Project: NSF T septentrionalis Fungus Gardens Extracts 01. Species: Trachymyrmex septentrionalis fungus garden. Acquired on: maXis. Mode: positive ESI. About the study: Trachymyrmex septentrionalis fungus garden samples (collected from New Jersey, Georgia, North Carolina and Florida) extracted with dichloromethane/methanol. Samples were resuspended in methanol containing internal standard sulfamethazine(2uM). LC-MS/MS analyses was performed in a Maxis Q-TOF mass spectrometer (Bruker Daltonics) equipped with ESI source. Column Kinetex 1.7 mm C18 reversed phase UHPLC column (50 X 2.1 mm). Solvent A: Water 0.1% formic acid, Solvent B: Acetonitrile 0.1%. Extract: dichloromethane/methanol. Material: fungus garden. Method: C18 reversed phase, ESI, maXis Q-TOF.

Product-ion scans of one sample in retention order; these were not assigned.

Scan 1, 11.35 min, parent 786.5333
peaks = {551.329: 100, 607.393: 83, 495.265: 37, 608.396: 31, 663.453: 26, 552.333: 23, 664.460: 14, 496.272: 12, 727.484: 11, 609.407: 11, 728.499: 7, 553.339: 6}

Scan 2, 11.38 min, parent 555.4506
peaks = {555.451: 100, 415.309: 63, 401.273: 34, 553.423: 29, 275.142: 27, 224.071: 25, 223.061: 21, 285.003: 19, 553.364: 18, 355.075: 18, 245.051: 17, 273.279: 17, 287.014: 17, 395.313: 15, 361.021: 12, 288.001: 11, 416.303: 11, 300.066: 9}

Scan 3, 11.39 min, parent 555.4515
peaks = {555.453: 100, 415.296: 73, 261.121: 28, 355.070: 20, 286.015: 15, 553.348: 14, 401.275: 13, 279.123: 12, 358.240: 12, 271.242: 12, 285.014: 11, 225.041: 11, 319.071: 10, 402.294: 9, 416.293: 8, 552.446: 8, 521.463: 8, 508.006: 8, 553.397: 8, 553.560: 8, 303.021: 7, 356.080: 6, 403.282: 5}

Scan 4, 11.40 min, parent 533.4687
peaks = {282.280: 100, 281.291: 58, 299.309: 23, 530.473: 14, 219.219: 13, 222.146: 13, 254.245: 13, 487.332: 11, 271.277: 11, 311.388: 10, 334.308: 10, 531.338: 10, 299.271: 9, 474.362: 9, 487.506: 9, 501.444: 8, 492.192: 7, 409.384: 7, 500.435: 6, 313.035: 5, 491.504: 5}

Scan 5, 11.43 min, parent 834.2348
peaks = {355.069: 100, 299.062: 73, 356.068: 50, 830.620: 49, 300.064: 42, 239.096: 38, 281.052: 38, 429.086: 33, 705.498: 32, 221.088: 31, 415.037: 29, 359.032: 28, 357.068: 26, 831.611: 18, 418.993: 16, 341.013: 14, 706.509: 13, 295.106: 11, 829.616: 10, 489.054: 10, 327.964: 9, 373.085: 9, 416.048: 9, 223.080: 9, 358.058: 9, 574.431: 9, 832.633: 9, 578.137: 8, 402.982: 8, 227.033: 8, 268.981: 8, 269.151: 7, 290.012: 7, 229.039: 7, 434.054: 7, 727.496: 6}

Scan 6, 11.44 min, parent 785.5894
peaks = {785.593: 100, 727.487: 85, 728.485: 41, 308.264: 16, 307.261: 12, 579.353: 8, 744.985: 7, 705.516: 7, 728.630: 7, 671.467: 7, 283.257: 7, 257.236: 6, 219.045: 6, 217.067: 6, 396.272: 6, 730.494: 6, 451.217: 5, 466.080: 5, 782.659: 5, 231.096: 5, 386.942: 5, 753.674: 5, 243.088: 5, 403.247: 5, 729.488: 5, 753.456: 5, 783.605: 5, 601.287: 4, 636.453: 4, 638.406: 4, 587.258: 4, 465.269: 4, 477.400: 4, 225.092: 4, 730.667: 4, 407.363: 4}

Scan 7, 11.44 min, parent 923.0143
peaks = {923.013: 100, 217.102: 75, 789.987: 23, 918.646: 15, 920.650: 15, 429.090: 15, 359.038: 13, 218.111: 12, 409.346: 12, 727.495: 12, 919.682: 11, 196.123: 11, 339.323: 11, 919.640: 10, 919.737: 10, 505.206: 10, 355.072: 10, 921.423: 10, 311.319: 9, 795.541: 9, 283.268: 9, 919.144: 9, 307.265: 9, 215.163: 8, 217.137: 8, 219.109: 8, 312.302: 8, 399.230: 8, 509.458: 8, 368.102: 8, 867.553: 8, 219.084: 8, 920.747: 8, 407.211: 7, 218.181: 7, 419.007: 7}

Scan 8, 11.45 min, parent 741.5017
peaks = {741.505: 100, 551.503: 56, 739.478: 39, 195.003: 34, 198.981: 20, 216.983: 11, 552.498: 8, 549.476: 8, 641.196: 7, 553.513: 7, 262.180: 6, 497.221: 6, 727.482: 6, 546.506: 6, 698.634: 6, 550.472: 6, 579.516: 6, 476.297: 5, 300.263: 5, 369.228: 5, 560.690: 5, 532.438: 5, 684.466: 5, 580.374: 5, 649.392: 5, 739.618: 5, 240.074: 5, 423.185: 5, 475.253: 5, 507.282: 5, 594.366: 5, 738.544: 5, 292.211: 5, 682.742: 5, 302.986: 5, 573.473: 4}

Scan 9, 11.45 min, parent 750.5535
peaks = {705.499: 100, 579.360: 60, 706.503: 42, 327.286: 17, 748.596: 17, 297.282: 16, 217.113: 15, 608.426: 15, 709.372: 15, 195.003: 14, 198.973: 13, 328.094: 13, 454.226: 13, 581.368: 12, 201.040: 12, 453.221: 12, 429.108: 11, 699.474: 11, 634.426: 11, 359.177: 10, 583.416: 10, 581.291: 10, 411.277: 10, 583.341: 10, 732.567: 10, 471.176: 10, 467.240: 10, 666.355: 10, 449.252: 9, 689.521: 9, 580.378: 9, 748.665: 9, 239.241: 9, 327.078: 9, 462.411: 8, 583.289: 8}

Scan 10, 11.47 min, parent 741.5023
peaks = {741.503: 100, 195.003: 31, 739.453: 22, 551.506: 22, 198.978: 6, 739.641: 6, 552.497: 6, 686.445: 5, 497.228: 5, 219.145: 5, 738.702: 5, 299.254: 5, 722.500: 4, 553.506: 4, 727.499: 4, 498.227: 4, 169.989: 4, 568.445: 3, 580.366: 3, 262.227: 3, 233.243: 3, 673.436: 3, 268.150: 3, 275.151: 3, 307.267: 3, 366.200: 3, 615.525: 3, 702.405: 3, 545.543: 3, 287.196: 3, 579.351: 3, 595.394: 3, 640.435: 3, 448.255: 3, 326.156: 2, 687.606: 2}

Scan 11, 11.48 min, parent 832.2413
peaks = {829.613: 100, 355.070: 69, 830.618: 47, 705.495: 30, 299.059: 28, 415.035: 25, 359.029: 25, 239.094: 22, 429.093: 21, 356.071: 19, 416.036: 18, 281.050: 15, 301.057: 15, 706.501: 13, 283.046: 12, 400.994: 11, 360.024: 11, 417.029: 11, 283.265: 10, 241.095: 10, 300.066: 10, 358.066: 10, 373.075: 9, 226.046: 8, 773.464: 8, 207.035: 8, 345.974: 8, 830.540: 8, 357.077: 7, 503.110: 7, 222.081: 7, 670.423: 7, 305.101: 7, 325.171: 7, 580.353: 6, 489.052: 6}

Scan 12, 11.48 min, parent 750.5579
peaks = {705.500: 100, 706.498: 50, 579.362: 46, 748.576: 32, 453.227: 21, 279.075: 20, 706.553: 16, 207.129: 15, 195.006: 15, 352.231: 13, 580.367: 13, 497.213: 12, 565.861: 12, 454.224: 12, 440.322: 11, 281.155: 11, 608.386: 11, 472.078: 10, 707.502: 10, 283.263: 10, 565.520: 10, 544.364: 10, 197.007: 10, 729.490: 10, 196.010: 10, 545.449: 10, 545.368: 9, 586.317: 9, 465.214: 9, 470.214: 9, 552.505: 9, 377.213: 8, 478.312: 8, 709.369: 8, 447.238: 8, 406.129: 8}

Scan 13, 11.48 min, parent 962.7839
peaks = {311.295: 100, 309.280: 77, 310.289: 20, 959.673: 18, 312.306: 14, 907.772: 11, 187.121: 9, 293.217: 8, 255.134: 8, 262.186: 8, 959.733: 7, 908.775: 7, 408.164: 7, 728.455: 6, 729.480: 6, 283.262: 6, 961.178: 6, 261.121: 6, 444.376: 6, 259.163: 6, 897.685: 6, 334.233: 5, 960.161: 5, 727.482: 5, 960.705: 5, 261.165: 5, 317.081: 5, 905.647: 5, 608.177: 5, 797.404: 5, 595.526: 5, 728.500: 5, 687.463: 4, 927.724: 4, 464.259: 4}

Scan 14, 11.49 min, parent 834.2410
peaks = {355.070: 100, 299.062: 49, 831.625: 47, 255.233: 46, 830.623: 45, 283.258: 45, 359.031: 44, 239.092: 43, 356.066: 23, 225.044: 22, 281.053: 21, 221.085: 20, 357.066: 20, 415.034: 18, 417.036: 18, 314.119: 18, 240.100: 17, 705.515: 17, 489.058: 17, 416.044: 17, 300.060: 16, 341.024: 16, 669.397: 15, 327.968: 13, 361.035: 13, 313.115: 13, 301.059: 12, 300.080: 12, 285.010: 12, 418.995: 11, 832.630: 11, 302.077: 11, 781.512: 10, 707.515: 10, 706.500: 9, 830.714: 9}

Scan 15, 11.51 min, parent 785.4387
peaks = {727.478: 100, 728.484: 34, 729.490: 20, 310.301: 8, 441.035: 7, 579.362: 5, 184.073: 5, 496.280: 5, 783.783: 5, 782.830: 4, 537.478: 4, 554.293: 4}

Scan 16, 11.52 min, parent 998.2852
peaks = {355.071: 100, 429.089: 47, 371.100: 42, 359.029: 33, 299.061: 28, 356.072: 28, 372.106: 17, 430.088: 16, 373.091: 16, 357.069: 15, 341.020: 12, 297.084: 11, 361.027: 11, 309.276: 11, 445.121: 10, 281.048: 10, 360.029: 10, 307.262: 9, 223.062: 8, 300.061: 8, 285.013: 8, 431.092: 6, 286.016: 6, 267.000: 5, 415.036: 5, 225.047: 4, 358.069: 4}

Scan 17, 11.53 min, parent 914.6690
peaks = {914.665: 100, 912.644: 31, 509.107: 10, 432.086: 10, 309.285: 10, 911.661: 9, 391.153: 9, 311.293: 9, 487.363: 9, 361.331: 9, 296.102: 9, 305.252: 8, 347.110: 8, 796.458: 8, 396.195: 8, 226.053: 8, 305.143: 8, 576.352: 8, 911.759: 8, 299.139: 8, 792.278: 8, 771.417: 7, 857.606: 7, 882.572: 7, 573.485: 7, 174.132: 7, 263.095: 6, 318.206: 6, 479.292: 6, 307.268: 6, 311.111: 6, 419.338: 6, 504.244: 6, 448.205: 6, 560.306: 6, 795.492: 6}

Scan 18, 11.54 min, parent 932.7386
peaks = {283.262: 100, 307.262: 97, 309.276: 51, 281.244: 32, 932.741: 15, 284.271: 9, 283.300: 8, 310.297: 8, 816.180: 7, 327.286: 7, 308.259: 7, 929.706: 6, 310.283: 6, 226.120: 6, 761.527: 6, 929.638: 6, 494.071: 5, 871.621: 5, 463.193: 5, 325.275: 5, 930.128: 5, 834.559: 5, 308.287: 5, 295.077: 5, 797.457: 5, 876.661: 5, 929.779: 5, 333.278: 4, 181.152: 4, 226.954: 4, 434.256: 4, 309.196: 4, 356.435: 4, 730.495: 4, 795.449: 4, 864.766: 4}

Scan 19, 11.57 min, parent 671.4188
peaks = {671.422: 100, 616.588: 13, 241.068: 13, 615.581: 10, 327.232: 9, 455.246: 9, 668.595: 8, 437.182: 7, 585.298: 7, 335.134: 6, 524.307: 6, 225.218: 6, 540.239: 6, 613.526: 6, 297.277: 6, 415.299: 6, 250.115: 6, 669.421: 6, 377.189: 6, 467.418: 5, 669.465: 5, 219.178: 5, 363.341: 5, 401.211: 5, 565.386: 5, 667.580: 4, 268.207: 4, 445.332: 4, 656.516: 4, 429.281: 4, 601.530: 4, 473.443: 4, 549.479: 4, 572.412: 3, 668.535: 3}

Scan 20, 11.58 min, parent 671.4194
peaks = {671.421: 100, 615.572: 19, 611.450: 7, 667.552: 5, 616.582: 5, 615.036: 5, 669.446: 4, 397.150: 4, 533.858: 4, 301.289: 4, 573.533: 4, 668.101: 4, 668.696: 3, 223.132: 3, 233.073: 3, 241.063: 3, 632.323: 3, 581.367: 3, 482.281: 3, 365.362: 3, 525.305: 3, 503.504: 3, 668.547: 3, 650.450: 3, 668.427: 3, 299.134: 3, 215.048: 2, 668.659: 2, 453.145: 2, 669.549: 2, 509.346: 2, 617.570: 2, 669.577: 2, 370.309: 2, 631.457: 2, 651.457: 2}

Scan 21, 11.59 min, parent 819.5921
peaks = {819.595: 100, 817.591: 52, 706.509: 35, 309.276: 31, 579.372: 27, 282.247: 19, 707.464: 15, 762.420: 13, 671.397: 13, 245.112: 13, 255.249: 13, 453.155: 13, 295.163: 12, 281.259: 11, 376.210: 11, 662.539: 11, 707.515: 11, 260.045: 11, 552.183: 11, 296.198: 11, 310.287: 11, 648.560: 11, 536.231: 10, 527.194: 10, 798.380: 10, 173.074: 10, 277.188: 10, 192.143: 10, 328.073: 10, 621.438: 10, 284.262: 10, 336.188: 9, 429.280: 9, 727.483: 9, 426.240: 9, 735.970: 9}

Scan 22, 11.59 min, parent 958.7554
peaks = {309.279: 100, 307.264: 86, 308.266: 22, 310.283: 18, 958.752: 9}

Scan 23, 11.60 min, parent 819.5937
peaks = {819.590: 100, 309.281: 34, 283.262: 23, 817.606: 23, 255.239: 19, 662.537: 17, 310.281: 15, 439.153: 12, 705.495: 12, 706.535: 12, 185.130: 11, 256.248: 11, 707.556: 10, 661.536: 10, 816.405: 10, 191.165: 10, 800.387: 10, 317.039: 9, 506.403: 9, 701.559: 9, 284.269: 9, 295.082: 9, 675.479: 9, 197.081: 8, 469.413: 8, 721.503: 8, 816.600: 8, 548.391: 8, 258.101: 8, 494.315: 8, 815.670: 8, 713.661: 8, 282.261: 7, 817.397: 7, 660.524: 7, 815.632: 7}

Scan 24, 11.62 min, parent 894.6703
peaks = {894.671: 100, 283.264: 6, 308.266: 5, 285.269: 4, 369.076: 4, 309.271: 4, 891.720: 4, 307.258: 4, 312.307: 3, 400.972: 3, 295.049: 2, 549.115: 2, 622.450: 2, 775.518: 2, 767.490: 2, 355.317: 2, 279.231: 2, 290.259: 2, 284.266: 2, 892.680: 2, 191.109: 2, 638.474: 2, 808.462: 2, 758.466: 2, 363.306: 2, 864.593: 2, 875.732: 2, 431.076: 2, 170.968: 2, 576.598: 2, 587.371: 2, 754.492: 2, 671.429: 2, 671.467: 2, 778.459: 2, 247.089: 2}

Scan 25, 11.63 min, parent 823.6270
peaks = {823.627: 100, 767.475: 21, 310.282: 17, 819.599: 14, 553.996: 11, 281.241: 11, 820.593: 11, 579.355: 11, 477.316: 11, 719.523: 11, 256.207: 10, 674.409: 10, 705.507: 9, 820.756: 9, 313.280: 8, 226.038: 8, 580.367: 8, 755.460: 8, 621.420: 8, 821.592: 8, 670.332: 7, 305.239: 7, 778.510: 7, 308.152: 7, 525.311: 7, 506.354: 7, 636.276: 7, 606.200: 7, 819.647: 7, 820.654: 6, 705.389: 6, 327.294: 6, 618.382: 6, 638.515: 6, 738.511: 6, 743.440: 6}

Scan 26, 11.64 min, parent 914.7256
peaks = {309.278: 100, 307.265: 80, 310.282: 23, 311.111: 21, 308.263: 15, 912.633: 9, 353.301: 8, 289.258: 7, 311.295: 7, 353.122: 7, 391.283: 7, 354.303: 6, 329.119: 6, 265.112: 6, 570.374: 5, 311.336: 5, 352.120: 5, 787.023: 5, 294.176: 5, 515.327: 5, 312.289: 5, 597.479: 5, 761.418: 5, 447.281: 5, 193.159: 4, 481.231: 4, 243.204: 4, 727.473: 4, 451.211: 4, 309.096: 4, 362.037: 4}

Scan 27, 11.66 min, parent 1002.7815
peaks = {309.279: 100, 307.267: 97, 308.271: 16, 356.077: 15, 310.279: 13, 333.276: 12, 319.117: 12, 355.071: 12, 1002.778: 10, 239.097: 10, 842.246: 9, 945.750: 9, 297.284: 8, 360.024: 8, 430.084: 8, 241.092: 8, 360.178: 8, 415.212: 8, 491.318: 8, 429.079: 7, 205.189: 7, 447.112: 7, 720.439: 7, 299.062: 7, 354.223: 7, 809.455: 7, 241.213: 7, 351.287: 7, 748.338: 6, 229.019: 6, 372.106: 6, 335.297: 6, 353.291: 6, 946.120: 6, 938.699: 6, 1000.672: 6}

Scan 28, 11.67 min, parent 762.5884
peaks = {705.504: 100, 762.588: 96, 579.350: 54, 580.365: 44, 650.463: 42, 706.508: 38, 607.474: 30, 453.221: 25, 606.475: 21, 434.233: 21, 408.213: 18, 759.665: 18, 605.459: 16, 433.238: 14, 272.119: 14, 219.179: 13, 719.500: 13, 760.661: 13, 496.182: 13, 448.254: 12, 383.237: 12, 707.504: 11, 345.968: 11, 673.559: 11, 727.493: 11, 221.088: 11, 494.360: 10, 421.236: 10, 689.526: 10, 722.016: 10, 311.179: 10, 660.524: 10, 362.355: 9, 372.179: 9, 390.186: 9, 492.347: 9}

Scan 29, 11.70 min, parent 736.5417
peaks = {719.527: 100, 720.514: 46, 579.355: 22, 580.358: 22, 593.380: 16, 198.978: 16, 733.456: 13, 721.506: 12, 594.379: 12, 467.247: 11, 454.225: 8, 551.550: 8, 734.671: 8, 656.499: 7, 718.512: 7, 580.280: 7, 476.249: 7, 517.352: 7, 289.120: 6, 453.229: 6, 575.503: 6, 734.432: 6, 733.510: 6, 240.109: 6, 550.489: 6, 551.494: 6, 229.159: 6, 666.437: 5, 287.205: 5, 594.431: 5, 604.564: 5, 504.480: 5, 212.113: 5, 475.234: 5, 734.567: 5, 455.304: 5}

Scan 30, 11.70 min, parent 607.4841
peaks = {215.049: 100, 271.109: 54, 605.497: 25, 302.178: 15, 311.296: 11, 528.352: 11, 542.996: 10, 536.514: 9, 299.066: 9, 440.424: 9, 362.338: 9, 355.066: 9, 247.128: 9, 604.502: 8, 356.059: 8, 605.398: 5}

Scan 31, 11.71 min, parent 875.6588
peaks = {875.658: 100, 309.281: 16, 310.284: 5, 311.296: 5, 307.263: 3, 354.319: 3, 873.634: 2, 734.567: 2, 312.327: 2, 739.466: 2, 308.269: 2, 711.608: 2, 594.239: 2, 176.116: 1, 438.289: 1, 503.341: 1, 327.219: 1, 177.156: 1, 230.148: 1, 504.197: 1, 871.672: 1, 240.981: 1, 758.672: 1, 339.322: 1, 331.174: 1, 724.502: 1, 623.482: 1, 500.360: 1, 813.605: 1, 593.278: 1, 842.469: 1, 661.448: 1, 873.693: 1, 873.087: 1, 611.127: 1, 439.335: 1}

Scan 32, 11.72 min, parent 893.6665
peaks = {893.666: 100, 283.264: 26, 284.264: 13, 539.244: 13, 540.246: 10, 285.295: 10, 833.619: 9, 191.132: 9, 575.430: 8, 184.084: 8, 299.060: 8, 690.907: 7, 813.661: 7, 624.029: 7, 309.282: 6, 311.126: 6, 618.535: 6, 716.027: 6, 768.441: 6, 593.420: 6, 305.160: 5, 647.521: 5, 891.636: 5, 366.331: 5, 307.264: 5, 319.229: 5, 667.557: 5, 721.591: 5, 778.539: 5, 788.500: 5, 809.861: 5, 890.681: 5, 768.489: 4, 829.659: 4, 608.414: 4, 843.675: 4}

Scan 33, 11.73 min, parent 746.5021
peaks = {195.004: 100, 742.502: 31, 743.507: 29, 551.500: 25, 552.502: 23, 573.492: 13, 196.015: 11, 744.517: 9, 553.528: 8, 429.233: 8, 175.022: 7, 574.496: 7, 433.232: 7, 744.640: 6, 581.274: 6, 349.233: 6, 525.359: 5, 434.229: 5, 351.257: 5, 177.995: 5, 461.290: 5, 746.502: 5, 489.266: 4, 309.270: 4, 401.215: 4, 742.576: 4}

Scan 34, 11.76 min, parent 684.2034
peaks = {359.028: 100, 355.071: 61, 341.016: 49, 429.087: 47, 225.044: 38, 360.030: 27, 239.095: 23, 299.061: 22, 285.009: 21, 221.081: 21, 356.071: 15, 342.022: 14, 430.094: 13, 281.049: 12, 357.069: 12, 227.022: 12, 418.996: 11, 361.031: 11, 286.010: 11, 300.068: 10, 431.090: 9, 343.017: 8, 267.003: 8, 207.036: 8, 324.987: 7, 373.078: 7, 400.986: 7, 477.000: 6, 240.092: 5, 432.084: 5, 223.063: 4}

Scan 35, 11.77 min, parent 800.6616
peaks = {283.263: 100, 307.262: 100, 683.424: 27, 741.493: 24, 284.266: 22, 787.486: 19, 557.277: 15, 309.280: 10, 709.430: 10, 308.265: 8, 739.453: 8, 281.246: 7, 742.503: 7, 740.455: 6, 234.124: 6, 296.223: 5, 788.489: 5, 709.479: 5, 218.907: 5, 198.981: 4}

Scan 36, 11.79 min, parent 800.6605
peaks = {283.262: 100, 307.262: 76, 683.426: 56, 741.500: 25, 787.482: 23, 742.496: 14, 308.270: 13, 557.283: 11, 739.424: 11, 309.279: 10, 284.265: 9, 788.507: 9, 583.297: 7, 705.509: 5, 720.547: 5, 264.286: 5, 453.219: 5, 546.398: 5, 665.466: 4, 742.434: 4, 282.252: 4, 283.721: 4, 584.292: 4, 597.459: 4, 407.292: 4}

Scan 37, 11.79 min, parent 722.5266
peaks = {705.504: 100, 579.357: 97, 311.298: 70, 719.521: 52, 453.219: 46, 720.519: 42, 706.504: 40, 580.356: 30, 593.374: 25, 454.230: 16, 707.521: 15, 594.369: 13, 467.235: 13, 327.077: 11, 551.503: 11, 595.367: 10, 453.290: 10, 215.055: 9, 468.247: 9, 377.364: 8, 581.378: 8, 720.813: 8, 396.201: 8, 289.234: 8, 371.244: 7, 579.727: 7, 669.415: 7, 708.506: 7, 441.211: 7, 463.329: 7, 536.273: 7, 669.660: 7, 579.907: 7, 641.426: 7, 213.163: 7, 207.146: 7}

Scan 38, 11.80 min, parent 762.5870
peaks = {762.587: 100, 650.459: 26, 705.509: 12, 538.347: 7, 651.464: 7, 706.500: 7, 652.476: 5, 453.212: 5, 760.580: 5, 604.457: 5, 311.291: 5, 278.133: 4, 607.472: 4, 418.262: 4, 579.365: 4, 580.368: 4, 605.454: 4, 719.516: 4, 577.540: 4, 587.527: 4, 381.202: 4, 497.217: 4, 492.334: 4, 207.065: 4, 392.315: 3, 380.208: 3, 408.207: 3, 451.270: 3, 184.079: 3, 759.608: 3, 448.341: 3, 281.162: 3, 301.212: 3, 634.461: 3, 678.101: 3, 558.389: 3}

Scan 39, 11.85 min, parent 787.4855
peaks = {683.424: 100, 684.425: 61, 709.439: 49, 785.598: 49, 583.301: 43, 784.565: 36, 555.894: 31, 728.478: 29, 460.288: 28, 558.284: 24, 557.280: 23, 561.362: 23, 787.497: 22, 784.664: 22, 471.159: 21, 727.478: 21, 219.172: 21, 470.398: 20, 256.215: 20, 618.368: 20, 783.540: 20, 253.095: 19, 482.356: 17, 769.506: 16, 424.261: 16, 535.465: 16, 579.353: 16, 559.300: 16, 663.461: 16, 427.733: 14, 363.344: 14, 245.093: 14, 743.542: 14, 560.314: 13, 685.452: 13, 261.135: 13}

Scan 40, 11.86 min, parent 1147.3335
peaks = {355.069: 100, 371.100: 57, 356.071: 35, 429.091: 31, 299.062: 29, 431.089: 27, 297.082: 26, 359.026: 20, 373.098: 20, 447.122: 19, 300.066: 19, 430.096: 19, 371.154: 16, 301.063: 15, 445.129: 15, 372.106: 14, 341.015: 13, 503.116: 11, 298.083: 10, 225.066: 8, 505.108: 7, 415.035: 7, 360.019: 7, 225.046: 6, 432.078: 6, 752.079: 6, 580.135: 6, 357.069: 6, 239.096: 5, 267.026: 5, 358.083: 5, 285.019: 5, 241.096: 5, 578.114: 5, 281.049: 5, 448.123: 5}
